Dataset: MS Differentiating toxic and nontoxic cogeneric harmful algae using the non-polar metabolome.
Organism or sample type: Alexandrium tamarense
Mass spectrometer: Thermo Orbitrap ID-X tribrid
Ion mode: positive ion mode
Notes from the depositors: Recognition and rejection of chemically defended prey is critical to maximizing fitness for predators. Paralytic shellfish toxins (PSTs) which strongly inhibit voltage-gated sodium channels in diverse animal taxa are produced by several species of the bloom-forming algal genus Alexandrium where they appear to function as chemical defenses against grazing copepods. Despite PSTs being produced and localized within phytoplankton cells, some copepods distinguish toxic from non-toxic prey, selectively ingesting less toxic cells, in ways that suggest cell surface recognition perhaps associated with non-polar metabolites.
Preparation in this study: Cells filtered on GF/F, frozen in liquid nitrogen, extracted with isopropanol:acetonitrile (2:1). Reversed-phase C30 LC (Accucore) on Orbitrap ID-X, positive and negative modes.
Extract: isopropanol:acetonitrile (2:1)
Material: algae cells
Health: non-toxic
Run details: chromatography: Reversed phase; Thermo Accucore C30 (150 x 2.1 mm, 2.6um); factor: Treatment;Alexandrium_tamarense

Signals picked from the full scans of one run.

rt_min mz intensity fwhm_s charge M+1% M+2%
0.74 151.035 2.0e6 3 1 7 20
0.74 160.133 8.6e5 3 - - -
0.74 724.451 8.1e5 4 1 29 -
0.74 672.409 5.2e5 4 2 79 -
0.74 252.144 5.0e5 4 - - -
0.74 650.396 4.7e5 5 2 92 -
0.74 716.435 4.6e5 3 2 64 -
0.74 503.654 4.0e5 3 3 94 -
0.74 547.680 3.7e5 3 - - -
0.74 474.303 3.3e5 4 3 62 -
0.74 180.102 2.1e6 4 1 10 -
0.74 227.139 2.0e6 4 1 14 -
0.74 174.149 1.8e6 3 1 8 -
0.74 170.066 1.8e6 3 1 17 -
0.74 202.180 1.7e6 4 1 14 -
0.74 636.398 1.4e6 4 2 66 -
0.74 614.385 1.3e6 4 2 55 -
0.74 658.411 1.2e6 4 2 78 -
0.74 592.372 9.8e5 4 2 66 -
0.74 570.359 8.3e5 4 2 59 -
0.74 872.542 7.9e5 4 1 51 -
0.74 166.086 7.3e5 4 - - -
0.74 746.464 5.8e5 3 2 58 -
0.74 789.446 5.7e5 3 - - -
0.74 152.071 5.6e5 4 - - -
0.74 548.346 5.5e5 6 2 57 -
0.74 223.989 5.4e5 3 1 24 27
0.74 179.074 5.3e5 4 - - -
0.74 606.370 5.0e5 5 2 58 -
0.74 790.490 5.0e5 4 2 62 -
0.74 628.383 4.6e5 4 2 86 -
0.74 738.448 4.5e5 4 2 79 -
0.74 369.127 4.4e5 3 - - -
0.74 833.472 4.2e5 2 1 54 -
0.74 242.000 3.9e5 3 - - -
0.74 768.477 3.9e5 4 2 69 -
0.74 488.978 3.5e5 3 - - -
0.74 284.047 3.3e5 2 - - -
0.75 525.288 3.1e6 2 1 24 -
0.75 437.236 3.0e6 3 1 26 -
0.75 569.314 2.6e6 3 1 27 -
0.75 613.341 1.9e6 3 1 33 -
0.75 657.367 1.7e6 3 1 26 -
0.75 245.113 1.3e6 3 1 13 -
0.75 701.393 1.1e6 3 1 38 -
0.75 702.438 9.8e5 4 2 75 -
0.75 680.424 9.7e5 4 2 86 -
0.75 401.262 9.2e5 4 2 41 -
0.75 745.419 7.9e5 3 1 41 -
0.75 467.301 7.5e5 4 2 44 -
0.75 423.275 7.0e5 5 2 54 -
0.75 673.341 6.1e5 4 1 34 -
0.75 694.422 5.8e5 4 2 85 -
0.75 533.340 5.5e5 4 2 37 -
0.75 526.333 4.7e5 4 2 48 -
0.75 181.108 4.7e5 3 - - -
0.75 648.380 3.8e5 4 - - -
0.75 172.133 3.4e5 3 - - -
0.75 760.461 3.3e5 4 2 67 -
0.75 782.475 3.3e5 5 - - -
0.75 584.356 3.3e5 5 2 76 -
0.76 260.113 2.8e6 4 1 10 -
0.76 784.490 2.3e6 4 1 39 11
0.76 171.044 2.0e6 6 1 16 -
0.76 153.034 1.8e6 3 1 15 8
0.76 213.091 1.8e6 6 1 13 12
0.76 261.131 1.6e6 3 - - -
0.76 828.516 1.4e6 4 1 49 -
0.76 453.210 1.3e6 3 1 18 -
0.76 497.236 1.3e6 3 1 29 -
0.76 541.262 1.2e6 3 1 29 -
0.76 585.288 1.1e6 4 1 22 -
0.76 415.254 9.1e5 4 1 27 -
0.76 184.032 8.8e5 2 - - -
0.76 629.315 8.4e5 4 - - -
0.76 916.569 7.8e5 4 1 52 -
0.76 445.288 7.5e5 5 2 46 -
0.76 489.314 7.4e5 4 2 42 -
0.76 329.134 7.3e5 6 - - -
0.76 217.105 6.9e5 2 - - -
0.76 511.327 6.6e5 3 2 34 -
0.76 960.595 5.1e5 4 1 44 -
0.76 724.952 4.8e5 4 2 49 -
0.76 459.280 4.5e5 4 - - -
0.76 568.296 4.5e5 5 - - -
0.76 717.367 4.3e5 3 - - -
0.76 592.390 3.4e5 4 - - -
0.77 371.228 2.1e6 4 1 20 -
0.77 311.108 2.0e6 2 - - -
0.77 365.157 2.0e6 3 1 18 -
0.77 409.183 1.4e6 3 1 22 -
0.77 200.165 1.2e6 4 - - -
0.77 341.037 1.1e6 3 - - -
0.77 379.249 8.8e5 3 2 31 -
0.77 313.105 8.0e5 2 - - -
0.77 321.131 7.7e5 3 - - -
0.77 583.330 7.5e5 3 - - -
0.77 195.123 6.0e5 2 - - -
0.77 627.356 4.9e5 3 - - -
0.77 504.338 4.0e5 5 - - -
0.77 701.494 3.7e5 4 - - -
0.77 277.105 3.6e5 2 - - -
0.77 715.409 3.5e5 2 - - -
0.77 221.021 3.5e5 2 - - -
0.78 363.199 3.0e6 2 - - -
0.78 407.225 2.3e6 2 1 21 -
0.78 453.845 1.9e6 4 - - -
0.78 239.149 1.8e6 3 - - -
0.78 511.251 1.8e6 3 - - -
0.78 321.137 1.5e6 3 - - -
0.78 555.278 1.3e6 3 - - -
0.78 842.532 1.3e6 3 1 47 -
0.78 451.251 1.2e6 2 1 21 -
0.78 495.278 1.1e6 2 - - -
0.78 539.304 8.8e5 3 - - -
0.78 408.270 7.9e5 3 2 39 -
0.78 643.330 7.9e5 2 - - -
0.78 905.680 7.3e5 3 1 55 -
0.78 886.558 7.0e5 3 1 53 -
0.78 452.296 6.3e5 2 - - -
0.78 332.129 6.1e5 4 - - -
0.78 352.066 5.5e5 3 - - -
0.78 285.025 4.8e5 4 - - -
0.78 335.002 4.1e5 3 - - -
0.78 448.269 4.1e5 5 - - -
0.78 465.046 4.0e5 3 - - -
0.78 562.343 3.9e5 4 - - -
0.78 930.584 3.5e5 3 - - -
0.78 606.406 3.4e5 3 - - -
0.78 731.383 3.4e5 2 - - -
0.78 284.207 3.2e5 4 - - -
0.79 798.506 2.3e6 3 1 32 10
0.79 467.225 2.1e6 3 1 29 -
0.79 319.173 2.1e6 3 1 10 -
0.79 216.123 1.3e6 3 - - -
0.79 335.147 1.3e6 2 - - -
0.79 599.304 1.3e6 3 - - -
0.79 372.259 1.1e6 4 1 17 -
0.79 328.233 1.0e6 3 - - -
0.79 169.110 8.5e5 3 - - -
0.79 207.186 7.9e5 3 - - -
0.79 429.269 7.5e5 3 - - -
0.79 430.283 7.2e5 3 2 32 -
0.79 386.257 6.7e5 3 2 46 -
0.79 566.427 6.5e5 3 - - -
0.79 687.356 6.2e5 2 - - -
0.79 173.448 6.0e5 3 - - -
0.79 298.222 5.6e5 3 - - -
0.79 562.380 5.5e5 3 - - -
0.79 460.312 5.4e5 5 - - -
0.79 253.063 5.3e5 2 - - -
0.79 450.282 5.1e5 4 - - -
0.79 267.014 4.5e5 5 - - -
0.79 364.243 4.3e5 2 - - -
0.79 696.538 4.0e5 2 - - -
0.79 386.238 3.9e5 3 - - -
0.79 372.223 3.8e5 2 - - -
0.80 386.275 2.7e6 3 1 13 -
0.80 342.249 1.9e6 4 1 15 -
0.80 153.034 1.6e6 2 - - -
0.80 340.259 1.3e6 3 1 28 -
0.80 430.301 1.2e6 3 1 40 -
0.80 256.082 9.6e5 4 - - -
0.80 270.191 8.7e5 3 - - -
0.80 258.097 8.4e5 2 - - -
0.80 416.285 6.6e5 5 - - -
0.80 166.065 6.1e5 4 - - -
0.80 173.449 6.0e5 4 - - -
0.80 474.327 5.3e5 3 - - -
0.80 724.570 5.1e5 3 - - -
0.80 244.118 4.8e5 3 - - -
0.80 276.108 4.6e5 3 - - -
0.80 498.401 4.5e5 3 - - -
0.80 308.041 4.2e5 5 - - -
0.80 416.249 3.9e5 2 - - -
0.80 548.364 3.8e5 4 - - -
0.82 233.201 3.4e5 2 - - -
0.83 232.154 8.5e5 4 1 15 -
0.83 332.170 7.6e5 3 - - -
0.83 400.233 6.3e5 4 - - -
0.83 381.210 5.9e5 2 - - -
0.83 151.035 5.8e5 6 - - -
0.83 372.202 5.4e5 4 - - -
0.83 608.343 5.1e5 5 1 29 -
0.83 314.160 4.9e5 3 - - -
0.83 344.170 4.5e5 4 - - -
0.83 242.139 4.2e5 3 - - -
0.83 288.181 4.1e5 4 - - -
0.83 306.243 4.0e5 3 - - -
0.83 426.249 4.0e5 4 - - -
0.83 386.269 3.8e5 3 - - -
0.83 302.196 3.7e5 4 - - -
0.83 314.196 3.7e5 6 - - -
0.83 353.179 3.6e5 3 - - -
0.83 286.165 3.3e5 4 - - -
0.83 374.181 3.2e5 3 - - -
0.84 388.197 6.2e5 4 1 23 -
0.85 730.380 5.4e5 6 - - -
0.85 424.233 4.2e5 4 - - -
0.85 370.222 3.5e5 6 - - -
0.86 246.170 1.0e6 4 1 14 -
0.86 344.207 9.8e5 4 1 25 -
0.86 714.385 6.1e5 7 1 50 -
0.86 239.128 6.1e5 4 - - -
0.86 392.352 4.5e5 4 1 31 -
0.86 354.984 3.9e5 4 - - -
0.86 610.359 3.9e5 7 1 34 -
0.86 330.191 3.3e5 4 - - -
0.86 748.390 3.2e5 4 - - -
0.86 560.343 2.0e6 4 1 34 -
0.86 414.194 7.5e5 4 - - -
0.86 267.123 5.1e5 4 - - -
0.86 412.233 5.0e5 6 1 29 -
0.86 574.359 3.8e5 5 1 33 -
0.86 197.117 3.6e5 3 - - -
0.86 346.222 3.4e5 4 - - -
0.87 291.123 7.4e5 4 - - -
0.87 249.112 4.4e5 4 - - -
0.87 309.227 4.3e5 4 - - -
0.87 390.337 4.0e5 6 1 25 -
0.88 534.327 6.7e5 4 1 26 -
0.88 489.269 5.7e5 3 1 28 -
0.88 410.217 3.8e5 4 1 21 -
0.88 466.280 3.7e5 4 - - -
0.88 281.138 3.3e5 5 - - -
0.89 351.180 1.8e6 4 1 17 -
0.89 347.149 1.2e6 4 - - -
0.89 396.238 4.5e5 6 1 28 -
0.89 398.254 4.3e5 8 1 25 -
0.89 336.228 4.0e5 4 - - -
0.90 275.139 5.9e5 3 - - -
0.90 228.159 4.1e5 3 - - -
0.90 181.122 3.6e5 7 - - -
0.91 171.149 1.4e6 3 1 10 -
0.91 345.272 9.0e5 3 1 22 -
0.91 237.149 7.2e5 4 1 16 -
0.91 343.259 5.3e5 3 - - -
0.92 348.326 1.6e6 4 1 27 -
0.92 257.128 4.5e5 3 - - -
0.93 432.259 5.1e5 4 1 24 34
0.93 376.233 4.1e5 4 1 19 -
0.93 346.310 4.0e5 4 1 26 -
0.93 404.264 3.7e5 4 - - -
0.94 528.374 5.8e5 4 2 52 -
0.94 462.335 5.1e5 4 2 41 -
0.94 550.387 4.5e5 3 2 59 -
0.94 451.165 3.8e5 5 1 31 -
0.94 994.688 3.5e5 4 1 54 22
0.95 862.610 1.7e6 4 1 52 12
0.95 906.636 1.2e6 4 1 51 16
0.95 950.662 8.7e5 3 1 49 15
0.95 506.361 6.7e5 4 2 53 -
0.95 484.348 6.3e5 4 2 49 -
0.95 384.274 3.5e5 14 - - -
0.96 553.262 2.2e6 3 1 27 4
0.96 818.584 2.1e6 4 1 46 11
0.96 774.558 2.0e6 4 1 46 11
0.96 730.531 1.7e6 4 1 38 8
0.96 686.505 9.9e5 4 1 40 6
0.96 531.280 5.8e5 4 - - -
0.96 440.322 3.8e5 4 2 43 -
0.96 618.385 3.8e5 4 1 34 -
0.97 642.479 5.7e5 4 1 34 -
0.97 442.337 3.7e5 4 - - -
0.97 598.453 3.3e5 4 1 39 -
0.98 528.353 4.3e5 3 1 26 -
0.98 283.154 7.6e5 3 1 16 -
0.98 334.238 6.2e5 3 1 34 -
0.98 223.133 5.1e5 4 - - -
0.98 289.180 4.3e5 4 1 16 -
0.98 228.196 4.3e5 4 - - -
0.98 273.123 3.9e5 3 - - -
0.99 328.212 6.1e5 3 1 19 -
0.99 291.196 4.6e5 4 1 18 -
1.00 382.259 6.3e5 14 1 20 -
1.01 388.246 6.4e5 3 - - -
1.01 430.293 5.3e5 3 - - -
1.01 500.379 3.9e5 4 1 21 -
1.01 199.181 3.7e5 3 - - -
1.01 326.952 3.3e5 3 - - -
1.02 380.243 3.5e5 10 1 23 -
1.03 578.369 1.1e6 10 1 33 -
1.03 309.087 6.1e5 3 1 16 -
1.03 386.171 4.3e5 3 1 21 -
1.03 420.296 4.1e5 3 - - -
1.04 576.353 6.1e5 6 1 32 -
1.05 594.364 5.6e5 9 1 34 -
1.05 698.390 5.1e5 11 - - -
1.08 421.317 2.1e6 3 1 25 -
1.08 376.259 1.9e6 3 1 22 -
1.08 446.311 4.8e5 4 1 27 -
1.08 371.290 4.4e5 3 1 21 -
1.09 376.357 5.8e5 7 1 27 -
1.09 271.144 5.5e5 3 1 18 -
1.09 386.290 4.0e5 6 1 25 -
1.10 682.395 8.4e5 4 1 47 9
1.10 343.295 6.9e5 3 1 20 -
1.10 710.426 6.5e5 4 1 47 -
1.11 514.359 3.2e5 3 1 24 -
1.14 516.332 1.8e6 3 1 32 6
1.14 437.193 1.6e6 4 1 28 -
1.14 702.494 1.3e6 3 1 49 12
1.14 459.249 1.3e6 3 - - -
1.14 503.312 9.9e5 4 1 32 5
1.14 488.301 7.6e5 3 1 29 -
1.14 397.201 7.6e5 3 1 21 -
1.14 1069.716 6.8e5 3 1 59 26
1.14 442.259 6.2e5 4 1 27 -
1.14 486.266 5.8e5 4 1 33 -
1.14 1086.743 3.8e5 4 1 76 22
1.14 281.138 3.6e5 3 - - -
1.14 500.301 3.4e5 4 1 46 -
1.14 504.276 3.3e5 4 1 28 -
1.14 453.167 3.3e5 4 1 38 -
1.15 474.285 3.8e5 4 1 30 -
1.15 473.265 3.7e5 4 1 28 -
1.17 354.984 1.4e6 4 1 10 17
1.17 623.112 4.8e5 4 1 23 24
1.17 244.264 4.8e5 4 - - -
1.18 662.463 6.7e5 4 1 36 13
1.18 271.144 5.8e5 3 1 13 -
1.18 639.387 4.0e5 4 1 41 -
1.19 432.251 3.0e6 3 1 24 -
1.19 387.193 1.7e6 3 1 22 -
1.19 474.298 7.1e5 3 1 27 -
1.20 346.310 1.1e6 3 1 28 -
1.20 488.314 5.5e5 3 1 34 -
1.20 934.667 3.5e5 4 1 59 17
1.21 846.615 5.2e5 5 1 51 12
1.21 802.589 5.1e5 6 1 46 13
1.21 758.563 4.6e5 5 1 34 12
1.21 890.641 4.4e5 5 1 46 15
1.21 332.316 4.3e5 3 1 16 -
1.22 958.552 4.7e5 8 1 49 -
1.23 695.325 8.9e5 3 1 39 -
1.23 366.264 5.3e5 7 1 27 -
1.23 373.278 3.3e5 7 - - -
1.25 508.327 1.4e6 3 1 26 -
1.25 696.411 1.2e6 5 1 42 10
1.25 244.264 4.1e5 4 1 20 -
1.26 724.442 2.1e6 6 1 47 10
1.26 271.144 5.1e5 4 - - -
1.27 361.342 5.3e5 3 1 16 -
1.27 701.366 4.0e5 7 1 38 13
1.27 390.264 3.2e5 3 1 27 -
1.28 436.306 3.4e5 16 1 27 -
1.28 316.285 3.2e5 4 1 23 -
1.30 372.274 1.3e6 7 - - -
1.30 358.259 4.6e5 3 1 26 -
1.32 1069.716 8.7e5 4 1 61 23
1.32 675.359 5.0e5 4 1 32 6
1.32 1091.698 4.4e5 3 1 55 20
1.33 720.417 1.1e6 4 1 33 -
1.33 304.285 6.1e5 5 1 18 -
1.33 351.253 5.2e5 4 1 24 -
1.34 510.343 2.1e6 3 1 33 6
1.34 304.140 6.4e5 4 1 17 10
1.34 508.384 4.7e5 4 1 32 -
1.34 464.358 4.2e5 4 1 35 -
1.34 552.411 3.5e5 4 1 44 -
1.34 304.300 1.2e6 3 1 28 -
1.34 448.327 1.1e6 3 1 25 -
1.34 958.552 5.9e5 4 1 59 21
1.37 877.468 4.0e5 4 1 40 -
1.37 434.290 3.4e5 4 1 26 -
1.40 388.285 3.9e5 9 1 30 -
1.40 806.438 3.5e5 3 1 41 -
1.41 492.353 1.7e6 4 1 31 3
1.43 1043.555 2.3e6 3 1 54 20
1.43 458.288 1.4e6 3 1 24 -
1.43 257.190 1.4e6 3 1 19 -
1.43 493.280 1.3e6 4 1 31 -
1.43 511.290 1.3e6 3 1 27 -
1.43 500.335 9.2e5 3 1 24 -
1.43 514.350 8.0e5 3 1 26 -
1.43 1038.600 6.0e5 3 1 62 20
1.43 536.358 5.3e5 3 - - -
1.43 413.230 5.1e5 3 1 16 -
1.43 331.227 5.0e5 3 1 25 -
1.43 325.216 4.7e5 4 1 33 -
1.43 512.358 4.6e5 3 1 35 -
1.43 215.179 3.7e5 3 - - -
1.43 555.328 3.6e5 3 - - -
1.44 239.179 4.4e5 3 1 21 -
1.46 692.416 1.6e6 6 1 45 12
1.46 664.384 7.6e5 4 1 39 8
1.46 629.347 3.5e5 6 1 62 -
1.46 637.229 4.8e5 4 1 36 -
1.47 495.295 4.3e5 4 1 30 -
1.48 371.327 4.1e5 3 1 28 -
1.49 525.344 6.7e5 3 1 27 -
1.50 718.401 1.5e6 4 1 43 8
1.51 725.445 4.9e5 7 - - -
1.51 696.411 4.6e5 6 1 40 -
1.52 536.358 2.5e6 4 1 37 5
1.52 332.331 6.9e5 3 - - -
1.52 398.326 6.8e5 3 1 31 -
1.52 335.258 5.0e5 3 1 28 -
1.52 370.295 3.4e5 5 1 22 -
1.53 404.280 3.2e5 9 1 25 -
